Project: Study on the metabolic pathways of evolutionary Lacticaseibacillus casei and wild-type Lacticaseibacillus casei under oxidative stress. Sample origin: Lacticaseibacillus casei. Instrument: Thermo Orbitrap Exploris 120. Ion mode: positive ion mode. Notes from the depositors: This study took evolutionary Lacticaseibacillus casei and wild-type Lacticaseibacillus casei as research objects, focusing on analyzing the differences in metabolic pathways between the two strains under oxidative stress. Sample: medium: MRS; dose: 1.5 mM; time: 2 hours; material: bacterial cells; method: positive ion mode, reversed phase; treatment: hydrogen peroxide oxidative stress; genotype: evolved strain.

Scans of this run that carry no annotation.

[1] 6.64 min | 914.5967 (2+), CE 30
311.291	0.033
310.282	0.196
309.279	1.000
177.112	0.124
155.070	0.031

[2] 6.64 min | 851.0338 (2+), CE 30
1463.908	0.115
1420.833	0.114
1419.823	0.209
1376.770	0.281
1375.772	0.551
569.314	0.109
525.287	0.135
481.262	0.143
310.282	0.179
309.279	1.000

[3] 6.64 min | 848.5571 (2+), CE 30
668.645	0.046
667.643	0.117
310.281	0.135
309.278	1.000
283.174	0.033
282.280	0.032
186.057	0.035
184.074	0.038
177.112	0.113
155.071	0.031

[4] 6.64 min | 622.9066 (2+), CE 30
1051.675	0.082
1007.650	0.104
961.520	0.140
918.495	0.261
917.491	0.695
312.297	0.153
311.294	1.000
309.279	0.192
264.268	0.182
133.086	0.109

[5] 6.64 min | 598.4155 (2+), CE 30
598.411	0.030
312.297	0.162
311.294	1.000
309.279	0.044
177.112	0.076
155.070	0.047
133.086	0.261

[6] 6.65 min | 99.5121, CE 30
76.069	0.328
69.033	1.000
58.029	0.824

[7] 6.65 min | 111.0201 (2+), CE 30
138.980	0.077
131.533	0.064
115.964	0.117
111.020	0.706
99.512	0.573
91.505	0.092
90.507	1.000
88.004	0.236
83.997	0.129
78.999	0.387

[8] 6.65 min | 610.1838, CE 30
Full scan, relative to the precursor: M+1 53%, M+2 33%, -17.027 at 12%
497.272	0.385
496.268	0.163
355.070	1.000
299.061	0.189
285.009	0.325
281.051	0.178
239.095	0.167
221.084	0.314
204.102	0.246
73.047	0.372

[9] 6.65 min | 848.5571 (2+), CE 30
668.642	0.031
311.285	0.037
310.282	0.329
309.278	1.000
177.112	0.107
155.070	0.037

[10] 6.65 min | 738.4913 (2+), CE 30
457.234	0.059
433.232	0.285
310.281	0.165
309.279	1.000
307.256	0.049
305.244	0.041
239.147	0.045
195.121	0.044
177.112	0.127
155.070	0.050

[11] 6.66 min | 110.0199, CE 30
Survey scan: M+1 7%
110.020	1.000
98.014	0.065
90.008	0.082
89.008	0.143
88.004	0.230
87.004	0.326
78.999	0.168
77.999	0.556
68.993	0.074
42.034	0.139

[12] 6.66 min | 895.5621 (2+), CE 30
1508.866	0.105
1507.880	0.141
1465.824	0.111
1464.824	0.310
1463.824	0.456
569.313	0.101
525.288	0.118
481.262	0.120
310.282	0.193
309.279	1.000

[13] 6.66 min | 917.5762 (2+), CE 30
1551.902	0.058
1509.847	0.042
1508.852	0.139
1507.852	0.183
917.582	1.000
569.310	0.043
525.287	0.051
437.235	0.042
310.282	0.079
309.278	0.407

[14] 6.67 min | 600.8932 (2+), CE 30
1007.649	0.111
963.617	0.094
917.493	0.155
874.469	0.241
873.466	0.839
585.417	0.129
312.298	0.162
311.294	1.000
135.117	0.102
133.086	0.181

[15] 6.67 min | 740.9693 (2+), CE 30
1200.667	0.196
1199.670	0.308
1156.638	0.349
1155.635	0.690
742.495	0.200
481.262	0.145
310.281	0.220
309.278	1.000
307.283	0.438
306.279	0.740

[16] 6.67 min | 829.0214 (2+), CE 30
1463.910	0.093
1376.776	0.093
1375.784	0.212
1332.746	0.279
1331.743	0.539
525.288	0.123
481.263	0.131
437.235	0.100
310.282	0.173
309.278	1.000

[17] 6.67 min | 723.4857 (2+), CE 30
663.451	0.168
608.397	0.096
607.392	0.748
552.334	0.129
551.329	1.000
495.266	0.545
313.274	0.131
309.278	0.237
307.267	0.089
306.280	0.105

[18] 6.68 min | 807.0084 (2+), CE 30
1419.877	0.112
1332.767	0.111
1331.755	0.254
1288.718	0.296
1287.716	0.611
525.287	0.126
481.263	0.157
437.235	0.109
310.282	0.153
309.279	1.000

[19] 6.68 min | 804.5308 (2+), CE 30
624.619	0.031
623.616	0.095
310.282	0.133
309.278	1.000
239.148	0.031
184.073	0.063
177.112	0.103
155.070	0.035

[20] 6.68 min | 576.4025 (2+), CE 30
352.251	0.080
334.241	0.074
312.297	0.132
311.294	1.000
292.299	0.043
264.269	0.066
177.112	0.052
155.070	0.044
133.086	0.186
123.117	0.034

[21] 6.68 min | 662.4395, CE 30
607.390	0.065
551.328	0.377
495.265	1.000
439.202	0.228
89.060	0.031

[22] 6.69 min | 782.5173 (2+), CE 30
310.282	0.129
309.279	1.000
306.248	0.033
264.268	0.037
239.148	0.035
184.073	0.078
177.112	0.118
155.070	0.034

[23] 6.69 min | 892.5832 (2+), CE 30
892.591	0.155
810.492	0.036
310.282	0.146
309.279	1.000
177.112	0.100

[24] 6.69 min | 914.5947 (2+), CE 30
832.995	0.031
832.504	0.048
311.294	0.037
310.282	0.146
309.278	1.000
306.251	0.040
305.247	0.049
177.112	0.127

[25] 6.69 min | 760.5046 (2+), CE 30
313.273	0.045
310.282	0.043
309.278	0.330
184.073	1.000
177.112	0.035

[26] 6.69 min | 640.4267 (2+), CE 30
622.612	0.417
621.601	0.085
308.267	0.144
307.263	1.000
300.289	0.166
282.279	0.158
264.269	0.095
177.112	0.171
155.070	0.140
133.086	0.658

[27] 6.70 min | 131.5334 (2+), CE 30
131.533	0.122
112.018	0.120
111.522	0.087
111.020	1.000
99.512	0.522
91.505	0.087
90.507	0.771
88.004	0.113
86.096	0.360
78.999	0.111

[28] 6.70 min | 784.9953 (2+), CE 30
1288.728	0.156
1287.725	0.250
1244.689	0.336
1243.690	0.585
786.517	0.128
481.262	0.135
437.235	0.128
310.283	0.215
309.278	1.000
184.073	0.488

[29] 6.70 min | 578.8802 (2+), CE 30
1139.728	0.088
1007.647	0.092
963.620	0.127
919.593	0.119
874.470	0.069
873.465	0.227
830.442	0.281
829.439	0.841
312.297	0.167
311.294	1.000

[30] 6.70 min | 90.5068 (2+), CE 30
75.986	0.034
72.081	0.041
44.049	1.000
42.271	0.033

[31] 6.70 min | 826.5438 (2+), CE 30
566.552	0.032
310.282	0.128
309.279	1.000
306.251	0.030
305.247	0.030
262.253	0.041
239.149	0.031
184.073	0.067
177.112	0.111

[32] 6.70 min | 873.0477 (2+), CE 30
1507.936	0.092
1464.843	0.090
1463.846	0.180
1420.792	0.276
1419.797	0.569
692.654	0.103
525.286	0.115
481.263	0.115
310.279	0.171
309.278	1.000

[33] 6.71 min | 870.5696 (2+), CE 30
310.282	0.136
309.278	1.000
306.251	0.032
305.247	0.044
177.112	0.104

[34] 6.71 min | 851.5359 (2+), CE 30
1420.815	0.128
1419.811	0.176
1377.766	0.113
1376.769	0.345
1375.771	0.511
525.289	0.104
481.262	0.116
437.235	0.084
310.282	0.192
309.279	1.000

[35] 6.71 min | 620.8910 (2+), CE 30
1047.643	0.133
1003.614	0.156
961.520	0.244
959.592	0.109
918.497	0.332
917.491	1.000
602.437	0.119
311.294	0.286
307.263	0.444
133.086	0.212

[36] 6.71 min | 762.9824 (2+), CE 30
1243.697	0.323
1200.658	0.293
1199.661	0.673
607.391	0.152
551.328	0.198
457.232	0.215
310.282	0.180
309.279	1.000
185.077	0.138
184.073	0.953

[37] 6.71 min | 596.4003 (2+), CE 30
309.278	0.072
308.267	0.125
307.263	1.000
204.102	0.474
177.112	0.168
155.070	0.146
135.117	0.063
133.086	0.628
131.071	0.062
129.054	0.058

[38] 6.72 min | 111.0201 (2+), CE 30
138.980	0.073
131.533	0.080
115.964	0.115
111.020	0.708
99.512	0.542
91.505	0.078
90.507	1.000
88.004	0.213
83.997	0.134
78.999	0.396

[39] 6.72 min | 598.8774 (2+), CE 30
1003.616	0.142
959.593	0.129
918.492	0.117
917.492	0.288
874.468	0.309
873.466	0.922
312.297	0.196
311.294	1.000
307.263	0.369
133.086	0.417

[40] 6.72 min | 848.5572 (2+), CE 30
848.546	0.148
668.647	0.035
667.641	0.096
310.281	0.137
309.279	1.000
186.058	0.037
184.073	0.032
177.112	0.107

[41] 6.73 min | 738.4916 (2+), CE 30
457.232	0.044
433.233	0.177
310.282	0.157
309.279	1.000
307.257	0.035
306.250	0.037
305.247	0.045
283.176	0.033
239.149	0.043
177.112	0.123

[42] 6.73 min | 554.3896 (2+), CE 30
829.439	0.043
785.412	0.082
312.298	0.131
311.294	1.000
177.112	0.074
155.070	0.054
133.086	0.248

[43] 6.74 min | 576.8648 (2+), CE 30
959.586	0.065
873.466	0.198
830.444	0.158
829.440	0.497
312.297	0.169
311.294	1.000
307.263	0.192
265.044	0.071
155.070	0.069
133.086	0.229

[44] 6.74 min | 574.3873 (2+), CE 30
309.277	0.085
308.266	0.187
307.263	1.000
263.237	0.083
177.112	0.165
155.070	0.161
137.133	0.078
133.086	0.642
123.117	0.136
121.101	0.081

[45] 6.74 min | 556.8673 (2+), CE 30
1095.702	0.118
963.621	0.096
919.594	0.116
875.572	0.095
829.440	0.252
786.417	0.253
785.413	0.876
312.298	0.159
311.294	1.000
133.086	0.138

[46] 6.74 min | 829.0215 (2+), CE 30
1376.781	0.119
1375.780	0.199
1333.747	0.117
1332.744	0.325
1331.741	0.509
830.544	0.138
525.288	0.093
481.262	0.107
310.282	0.211
309.279	1.000

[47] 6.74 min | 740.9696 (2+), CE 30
1200.667	0.206
1199.665	0.320
1156.638	0.356
1155.636	0.626
742.490	0.190
437.236	0.107
310.282	0.208
309.279	1.000
307.283	0.216
306.279	0.399

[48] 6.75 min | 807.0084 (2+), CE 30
1375.847	0.081
1332.755	0.122
1331.750	0.228
1288.721	0.291
1287.715	0.636
525.289	0.082
481.263	0.095
437.236	0.089
310.282	0.162
309.279	1.000

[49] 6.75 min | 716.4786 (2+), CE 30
716.486	0.398
575.504	0.047
341.304	0.072
313.274	0.229
310.282	0.142
309.279	0.879
306.279	1.000
282.279	0.234
239.149	0.049
177.112	0.098

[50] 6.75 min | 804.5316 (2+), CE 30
804.525	0.164
624.621	0.037
623.614	0.092
310.282	0.132
309.279	1.000
239.149	0.034
184.073	0.047
177.112	0.095

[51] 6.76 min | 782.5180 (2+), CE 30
310.282	0.167
309.279	1.000
307.258	0.031
306.250	0.047
305.247	0.043
283.175	0.031
239.149	0.032
184.073	0.063
177.112	0.115
155.070	0.031

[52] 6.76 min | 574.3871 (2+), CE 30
959.590	0.117
915.566	0.111
873.466	0.375
829.439	0.856
576.512	0.125
576.417	0.457
312.297	0.139
311.294	1.000
307.263	0.360
133.086	0.303

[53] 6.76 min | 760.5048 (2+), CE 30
314.276	0.036
313.273	0.041
310.282	0.059
309.279	0.435
184.073	1.000
177.112	0.050

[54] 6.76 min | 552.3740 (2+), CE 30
497.273	0.171
496.269	0.938
440.206	0.482
439.202	0.118
308.266	0.200
307.263	1.000
177.112	0.172
155.071	0.171
133.086	0.685
123.117	0.147

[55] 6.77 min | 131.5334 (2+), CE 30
131.533	0.138
112.018	0.109
111.522	0.085
111.020	1.000
99.512	0.520
91.505	0.089
90.507	0.707
88.004	0.113
86.096	0.331
78.999	0.108

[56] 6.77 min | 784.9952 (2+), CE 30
1331.837	0.091
1288.728	0.128
1287.720	0.269
1244.691	0.307
1243.689	0.664
481.264	0.094
339.290	0.092
310.283	0.176
309.279	1.000
184.073	0.322

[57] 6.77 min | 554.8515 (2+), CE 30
1091.671	0.151
915.562	0.146
830.442	0.224
829.437	0.500
786.417	0.337
785.413	1.000
312.298	0.446
311.294	0.929
307.263	0.348
133.086	0.328

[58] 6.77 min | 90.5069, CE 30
72.081	0.043
44.049	1.000

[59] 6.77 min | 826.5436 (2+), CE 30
311.291	0.032
310.282	0.193
309.279	1.000
262.253	0.047
184.073	0.050
177.112	0.103
165.114	0.033
155.070	0.037

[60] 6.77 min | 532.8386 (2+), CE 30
1047.640	0.124
871.538	0.077
786.417	0.116
785.414	0.322
742.391	0.158
741.387	0.493
312.298	0.203
311.294	1.000
307.263	0.156
133.086	0.227

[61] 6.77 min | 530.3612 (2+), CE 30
308.267	0.148
307.263	1.000
263.236	0.092
245.227	0.097
177.112	0.190
155.070	0.164
133.086	0.767
123.117	0.168
121.101	0.091
111.044	0.147

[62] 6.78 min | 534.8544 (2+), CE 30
1051.673	0.182
1047.641	0.283
919.596	0.133
875.570	0.139
786.415	0.110
785.414	0.394
742.391	0.255
741.387	0.895
312.298	0.154
311.294	1.000

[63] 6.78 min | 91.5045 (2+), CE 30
169.021	0.591
164.020	0.612
83.264	0.705
49.639	0.608
45.053	1.000
44.418	0.683
44.119	0.604
44.049	0.854

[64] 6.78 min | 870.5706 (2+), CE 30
788.477	0.040
311.294	0.054
310.282	0.126
309.279	1.000
177.112	0.097
155.070	0.033

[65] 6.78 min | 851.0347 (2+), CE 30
1420.828	0.098
1419.818	0.203
1376.768	0.280
1375.770	0.607
525.289	0.099
481.264	0.116
437.235	0.085
310.282	0.206
309.279	1.000
184.073	0.131

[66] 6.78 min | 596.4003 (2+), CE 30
323.152	0.058
308.267	0.149
307.263	1.000
245.226	0.047
204.102	0.440
177.112	0.109
155.070	0.094
135.117	0.045
133.086	0.541
131.070	0.059

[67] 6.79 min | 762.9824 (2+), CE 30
1243.688	0.288
1200.664	0.313
1199.661	0.683
607.390	0.158
551.328	0.220
495.264	0.134
457.233	0.259
310.282	0.175
309.279	1.000
184.073	0.985

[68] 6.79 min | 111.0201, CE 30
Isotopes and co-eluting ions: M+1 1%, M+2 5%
111.020	1.000
100.014	0.064
98.000	0.077
91.009	0.120
88.004	0.465
83.997	0.328
79.997	0.071
78.999	0.909
69.994	0.090
42.034	0.174

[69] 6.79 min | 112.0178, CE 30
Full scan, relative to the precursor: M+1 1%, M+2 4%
112.018	1.000
101.011	0.078
100.014	0.100
92.006	0.106
91.009	0.166
89.002	0.519
84.994	0.149
79.997	0.627
78.999	0.085
42.034	0.180

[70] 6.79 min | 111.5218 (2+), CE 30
115.964	0.126
100.510	0.243
99.512	0.501
91.505	0.447
91.009	0.084
90.507	1.000
88.004	0.214
83.997	0.168
79.997	0.177
78.999	0.455

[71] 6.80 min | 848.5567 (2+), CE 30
668.647	0.081
667.643	0.159
649.634	0.032
310.280	0.141
309.279	1.000
283.283	0.037
282.278	0.045
186.058	0.067
184.073	0.058
177.112	0.096

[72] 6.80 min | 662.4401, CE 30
607.391	0.062
551.328	0.376
495.265	1.000
439.203	0.224
307.263	0.031
89.060	0.037

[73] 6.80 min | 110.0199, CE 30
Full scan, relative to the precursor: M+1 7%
110.020	1.000
98.013	0.053
90.008	0.085
89.008	0.158
88.004	0.267
87.004	0.317
78.999	0.198
77.999	0.626
68.993	0.085
42.034	0.170

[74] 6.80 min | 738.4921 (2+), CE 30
457.228	0.030
433.232	0.157
310.282	0.148
309.279	1.000
177.112	0.092
155.070	0.031

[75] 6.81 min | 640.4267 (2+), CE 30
622.612	0.234
621.605	0.047
308.266	0.146
307.263	1.000
300.290	0.066
282.279	0.072
177.112	0.153
175.097	0.047
155.070	0.118
133.086	0.602

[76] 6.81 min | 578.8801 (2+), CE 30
919.593	0.127
878.501	0.122
877.497	0.332
834.474	0.289
833.471	1.000
323.294	0.211
311.294	0.665
309.279	0.274
307.263	0.456
133.086	0.473

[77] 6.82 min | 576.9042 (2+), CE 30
873.464	0.270
830.444	0.205
829.439	0.616
308.266	0.207
307.263	1.000
265.044	0.133
264.268	0.131
177.112	0.207
133.086	0.776
123.117	0.163

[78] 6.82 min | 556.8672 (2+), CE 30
1095.700	0.151
1091.674	0.169
919.597	0.140
833.472	0.447
790.448	0.282
789.445	1.000
785.414	0.223
311.294	0.316
307.263	0.370
133.086	0.218

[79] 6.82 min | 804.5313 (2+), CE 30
804.539	0.258
624.623	0.041
623.617	0.097
310.282	0.150
309.279	1.000
184.073	0.079
177.112	0.110

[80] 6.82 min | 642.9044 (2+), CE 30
1135.695	0.101
1091.668	0.133
1047.645	0.176
1006.542	0.094
1005.543	0.251
1003.615	0.141
962.520	0.361
961.517	1.000
308.267	0.111
307.263	0.681

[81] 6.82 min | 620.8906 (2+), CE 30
1047.645	0.136
1003.617	0.131
962.523	0.127
961.519	0.286
959.594	0.116
918.495	0.309
917.492	1.000
308.266	0.122
307.263	0.711
133.086	0.260

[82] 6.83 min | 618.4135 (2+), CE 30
601.438	0.169
600.434	0.425
585.420	0.089
308.267	0.204
308.128	0.087
307.263	1.000
295.120	0.088
177.112	0.132
155.070	0.130
133.086	0.591

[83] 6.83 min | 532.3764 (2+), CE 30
1047.645	0.155
785.413	0.540
742.389	0.209
741.387	0.703
312.298	0.202
311.294	1.000
308.267	0.168
307.263	0.792
177.112	0.231
133.086	0.885

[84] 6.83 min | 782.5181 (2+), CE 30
310.282	0.147
309.278	1.000
264.268	0.045
184.073	0.084
177.112	0.094

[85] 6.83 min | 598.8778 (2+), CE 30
1047.641	0.118
1003.615	0.136
959.591	0.141
918.492	0.125
917.492	0.355
874.467	0.295
873.466	1.000
308.266	0.134
307.263	0.703
133.086	0.410

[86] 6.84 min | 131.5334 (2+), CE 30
131.533	0.136
112.018	0.112
111.522	0.083
111.020	1.000
99.512	0.529
91.505	0.084
90.507	0.672
88.004	0.105
86.096	0.336
78.999	0.101

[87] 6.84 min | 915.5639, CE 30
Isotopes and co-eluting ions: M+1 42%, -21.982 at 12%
915.563	1.000
312.298	0.021
311.294	0.062
309.279	0.009
133.086	0.011

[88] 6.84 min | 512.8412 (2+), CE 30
1007.650	0.530
1003.618	0.464
745.417	0.582
741.387	0.500
701.390	0.777
698.363	0.236
697.361	0.988
311.294	1.000
307.263	0.244
133.086	0.278

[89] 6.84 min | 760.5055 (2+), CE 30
760.513	0.084
314.277	0.037
313.273	0.054
310.282	0.043
309.278	0.323
184.073	1.000
177.112	0.035

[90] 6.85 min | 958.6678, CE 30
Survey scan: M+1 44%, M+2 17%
312.298	0.037
311.294	1.000
133.086	0.095

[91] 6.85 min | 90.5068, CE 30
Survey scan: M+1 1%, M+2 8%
44.049	1.000

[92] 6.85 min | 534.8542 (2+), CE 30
1051.674	0.173
1047.645	0.142
790.448	0.147
789.444	0.553
746.424	0.253
745.419	1.000
741.387	0.182
311.294	0.206
307.263	0.360
133.086	0.123

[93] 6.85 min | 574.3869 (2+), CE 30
309.276	0.057
308.266	0.215
307.263	1.000
263.236	0.063
177.112	0.182
155.070	0.122
137.132	0.065
133.086	0.577
123.117	0.130
121.101	0.072

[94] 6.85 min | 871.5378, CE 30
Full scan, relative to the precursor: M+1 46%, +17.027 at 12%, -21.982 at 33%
871.537	1.000
312.298	0.006
311.294	0.017
310.282	0.006
309.278	0.021
133.086	0.013

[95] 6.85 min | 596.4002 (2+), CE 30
309.277	0.049
308.266	0.129
307.263	1.000
245.226	0.044
204.102	0.162
177.112	0.145
175.096	0.041
155.070	0.108
133.086	0.571
131.070	0.063

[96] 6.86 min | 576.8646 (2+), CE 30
1135.695	0.131
959.590	0.144
915.564	0.120
874.467	0.208
873.464	0.475
830.442	0.394
829.439	1.000
308.266	0.174
307.263	0.556
133.086	0.187

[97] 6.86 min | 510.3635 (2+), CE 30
1003.612	0.211
741.386	0.386
697.361	0.418
311.294	0.579
308.266	0.107
307.263	0.658
177.112	0.301
133.086	1.000
123.117	0.131
109.101	0.266

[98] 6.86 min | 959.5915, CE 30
959.590	1.000
312.298	0.154
311.294	0.474
307.263	0.033
155.070	0.018
133.086	0.060
111.044	0.017

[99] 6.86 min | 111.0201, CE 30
111.020	1.000
100.014	0.060
98.000	0.082
91.009	0.090
88.004	0.441
83.997	0.290
79.997	0.091
78.999	0.950
69.994	0.115
42.034	0.214

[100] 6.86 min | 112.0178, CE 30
112.018	1.000
100.014	0.104
92.006	0.130
91.009	0.157
89.002	0.526
84.994	0.183
79.997	0.751
78.999	0.091
70.991	0.082
42.034	0.210
